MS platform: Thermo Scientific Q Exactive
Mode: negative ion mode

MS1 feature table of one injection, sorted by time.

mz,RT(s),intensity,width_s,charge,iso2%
395.247,123,4.7e4,9,-,-
250.145,123,1.5e5,9,1,-
499.149,123,1.2e5,9,1,12
309.174,123,8.2e4,8,1,-
328.065,123,5.5e4,8,-,-
353.200,123,5.0e4,7,-,-
513.164,123,4.8e4,9,-,-
485.133,124,1.2e5,8,1,9
148.906,124,8.5e4,18,-,-
187.007,124,5.4e4,9,-,-
172.991,125,2.3e5,9,1,-
176.909,125,5.6e4,10,-,-
158.987,125,5.5e4,9,-,-
417.210,125,4.5e4,8,1,-
487.289,125,3.8e4,9,-,-
471.118,125,4.4e4,8,-,-
148.906,126,8.9e4,8,-,-
283.110,127,1.3e5,7,1,-
653.301,127,3.9e4,9,1,-
179.038,128,3.4e5,32,-,-
229.958,128,4.0e4,11,-,-
188.905,129,7.1e4,30,-,-
156.012,129,4.2e4,11,-,-
243.992,131,1.3e5,11,1,-
300.870,131,6.7e4,23,-,-
217.017,132,5.7e4,8,-,-
239.013,132,4.5e4,8,-,-
126.859,132,4.0e4,9,-,-
272.883,134,5.2e4,63,-,-
194.906,134,1.9e5,77,-,-
179.038,135,3.7e5,8,-,-
126.952,136,9.3e4,3,-,-
239.129,136,8.8e4,6,1,-
248.080,138,4.0e5,6,2,-
207.012,138,7.3e4,6,-,-
497.167,138,6.5e4,6,1,-
241.072,138,5.5e4,4,-,-
118.918,138,4.6e4,22,-,-
181.017,140,6.5e4,7,1,-
246.008,142,2.8e5,9,1,-
